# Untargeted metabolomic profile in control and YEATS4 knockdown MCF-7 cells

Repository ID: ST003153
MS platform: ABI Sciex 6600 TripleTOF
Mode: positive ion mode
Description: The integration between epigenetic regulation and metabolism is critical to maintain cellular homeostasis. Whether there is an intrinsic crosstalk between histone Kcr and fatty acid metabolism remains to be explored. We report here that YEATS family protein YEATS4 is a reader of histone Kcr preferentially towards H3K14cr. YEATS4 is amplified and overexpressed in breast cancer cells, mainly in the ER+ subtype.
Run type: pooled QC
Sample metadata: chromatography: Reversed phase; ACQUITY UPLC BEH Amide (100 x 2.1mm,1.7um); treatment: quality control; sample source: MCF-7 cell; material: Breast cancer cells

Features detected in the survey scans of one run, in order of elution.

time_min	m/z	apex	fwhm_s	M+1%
6.16	483.129	2.8e3	3	24
6.16	171.101	2.7e3	11	-
6.16	175.113	2.6e3	5	-
6.16	125.094	2.6e3	6	-
6.16	1107.664	2.3e3	4	78
6.16	369.077	2.2e3	17	-
6.16	462.201	2.1e3	4	-
6.16	389.063	1.7e3	5	-
6.16	108.059	1.5e3	3	-
6.17	304.173	1.1e4	4	-
6.17	320.049	7.0e3	3	21
6.17	429.075	5.3e3	3	-
6.17	712.150	5.0e3	4	-
6.17	211.152	4.7e3	5	-
6.17	88.041	4.6e3	3	-
6.17	82.054	3.5e3	9	-
6.17	497.084	2.8e3	4	-
6.17	826.537	2.4e3	7	-
6.17	966.169	2.2e3	3	-
6.17	959.154	2.2e3	3	38
6.17	750.109	1.9e3	4	-
6.17	273.095	1.6e3	3	-
6.17	438.126	1.6e3	3	-
6.18	883.246	1.1e4	3	28
6.18	684.150	1.1e4	3	-
6.18	690.166	9.6e3	3	-
6.18	173.026	9.2e3	3	-
6.18	668.182	9.1e3	3	-
6.18	475.103	8.9e3	4	15
6.18	646.200	8.3e3	2	-
6.18	921.201	7.1e3	3	-
6.18	176.998	6.8e3	4	-
6.18	706.134	5.7e3	3	23
6.18	644.141	5.1e3	3	-
6.18	439.121	5.0e3	3	-
6.18	62.062	3.9e3	3	-
6.18	1136.267	3.1e3	3	-
6.18	461.105	3.0e3	3	-
6.18	491.075	2.4e3	3	-
6.18	398.217	2.1e3	5	-
6.18	1098.318	2.0e3	3	-
6.18	568.636	1.8e3	3	-
6.18	775.720	1.6e3	3	-
6.20	899.220	5.7e3	3	-
6.20	469.082	4.5e3	3	-
6.20	728.119	2.8e3	3	-
6.20	944.189	2.0e3	3	-
6.20	614.364	1.6e3	7	-
6.20	476.256	1.6e3	4	-
6.21	965.167	7.5e3	4	-
6.21	401.078	5.1e3	2	-
6.21	949.193	4.3e3	4	-
6.21	251.134	4.1e3	16	-
6.21	734.132	3.5e3	5	-
6.21	971.180	3.2e3	4	-
6.21	702.385	3.0e3	4	87
6.21	413.773	2.6e3	7	59
6.21	709.144	2.5e3	3	-
6.21	981.139	2.4e3	4	-
6.21	1180.231	2.2e3	3	-
6.21	720.135	1.5e3	3	-
6.21	701.882	1.5e3	3	-
6.22	83.062	1.1e4	10	-
6.22	361.222	6.6e3	3	-
6.22	93.047	6.4e3	11	-
6.22	95.063	5.1e3	10	-
6.22	291.079	1.7e3	5	-
6.23	480.133	3.9e3	3	-
6.23	203.056	3.2e3	7	-
6.23	384.202	3.0e3	7	-
6.23	129.663	2.1e3	5	-
6.24	186.014	6.8e3	6	-
6.24	293.095	4.4e3	3	-
6.24	285.080	4.3e3	3	-
6.24	192.031	2.9e3	4	-
6.24	355.056	2.8e3	4	-
6.24	436.167	1.9e3	3	-
6.25	312.128	5.1e3	3	-
6.25	161.096	3.3e3	3	-
6.26	246.190	1.1e4	3	14
6.26	418.258	7.3e3	5	-
6.26	317.194	7.1e3	3	-
6.26	645.828	6.9e3	3	56
6.26	429.177	6.1e3	3	-
6.26	362.099	4.0e3	3	-
6.26	656.817	3.1e3	3	22
6.26	445.152	3.0e3	2	-
6.26	175.077	2.4e3	3	-
6.26	407.193	2.4e3	3	-
6.28	493.113	4.8e3	3	20
6.28	382.138	1.9e3	5	-
6.29	830.452	2.4e3	3	59
6.29	142.035	1.5e3	6	-
6.30	245.068	9.6e3	4	-
6.30	688.140	7.0e3	3	30
6.30	289.060	5.8e3	23	-
6.30	675.134	3.8e3	9	49
6.30	272.081	3.7e3	3	-
6.30	323.113	2.8e3	3	-
6.30	483.207	2.1e3	4	-
6.30	109.079	1.8e3	35	-
6.30	843.385	1.6e3	3	-
6.30	537.189	1.5e3	16	-
6.31	307.165	1.3e4	4	-
6.31	637.182	1.3e4	4	33
6.31	88.041	1.2e4	4	-
6.31	348.058	7.0e3	6	-
6.31	144.016	5.5e3	4	-
6.31	215.055	4.9e3	4	-
6.31	364.142	4.3e3	6	-
6.31	386.082	3.9e3	4	-
6.31	664.142	2.6e3	5	-
6.31	960.253	2.3e3	2	52
6.31	519.102	2.1e3	3	-
6.31	171.997	2.0e3	6	-
6.31	164.023	2.0e3	4	-
6.31	268.115	1.6e3	6	-
6.31	319.055	1.6e3	6	-
6.31	435.203	1.6e3	5	-
6.31	679.129	1.6e3	4	-
6.31	1026.197	1.6e3	8	-
6.32	745.439	1.4e4	4	31
6.32	177.038	8.5e3	6	-
6.32	476.178	6.6e3	4	-
6.32	479.097	6.3e3	5	-
6.32	340.097	5.8e3	4	-
6.32	467.241	2.6e3	3	-
6.32	982.243	2.5e3	4	-
6.32	571.284	2.3e3	4	-
6.32	237.204	2.0e3	29	-
6.32	442.293	1.6e3	11	-
6.33	325.127	1.4e4	4	22
6.33	659.165	8.8e3	6	31
6.33	613.184	7.4e3	5	31
6.33	391.235	7.3e3	2	-
6.33	347.062	6.8e3	10	-
6.33	490.197	4.2e3	7	21
6.33	681.149	2.8e3	5	43
6.33	263.099	2.7e3	3	-
6.33	208.177	2.6e3	36	-
6.33	517.271	2.5e3	6	-
6.33	489.214	2.2e3	4	-
6.33	356.089	2.1e3	8	-
6.33	679.379	1.8e3	6	-
6.33	697.122	1.8e3	5	51
6.33	399.161	1.8e3	14	-
6.33	173.098	1.7e3	5	-
6.33	673.365	1.7e3	4	-
6.33	206.096	1.5e3	27	-
6.33	677.134	1.5e3	6	-
6.33	1020.179	1.5e3	6	-
6.34	163.064	7.4e3	6	-
6.34	360.164	6.4e3	6	-
6.34	352.068	5.4e3	17	-
6.34	714.397	5.0e3	3	-
6.34	247.101	4.9e3	4	-
6.34	388.196	3.1e3	3	-
6.34	462.200	2.3e3	5	-
6.34	1021.588	2.1e3	5	-
6.34	982.224	2.0e3	6	-
6.34	672.213	1.9e3	3	-
6.34	489.209	1.7e3	5	-
6.35	381.094	1.2e4	4	-
6.35	358.139	8.5e3	3	39
6.35	171.082	6.6e3	3	-
6.35	485.291	3.0e3	3	-
6.35	357.227	2.0e3	4	-
6.35	715.239	1.9e3	3	-
6.35	383.097	1.7e3	6	-
6.35	534.168	1.7e3	4	-
6.35	697.114	1.7e3	10	54
6.36	416.241	7.7e3	3	-
6.36	288.129	6.3e3	10	-
6.36	160.084	3.4e3	13	-
6.36	373.224	3.2e3	4	-
6.36	369.228	2.7e3	18	-
6.36	588.313	2.5e3	6	37
6.36	255.107	2.1e3	22	-
6.36	375.236	1.9e3	4	-
6.36	299.183	1.9e3	8	-
6.37	321.136	3.0e3	4	-
6.37	305.136	1.8e3	22	-
6.37	574.341	1.7e3	4	-
6.38	355.026	1.2e4	3	-
6.38	359.022	5.7e3	2	-
6.38	284.172	3.8e3	6	-
6.38	132.081	3.7e3	19	-
6.38	405.162	2.7e3	6	-
6.38	323.156	2.5e3	4	-
6.38	662.122	1.6e3	4	-
6.39	474.192	1.4e4	3	-
6.39	459.187	8.8e3	4	24
6.39	437.204	4.4e3	4	-
6.39	476.265	3.4e3	3	-
6.39	496.174	2.7e3	3	-
6.39	251.131	2.4e3	10	-
6.40	162.118	1.3e4	21	-
6.40	272.182	8.2e3	5	-
6.40	116.074	5.6e3	17	-
6.40	304.198	4.5e3	3	-
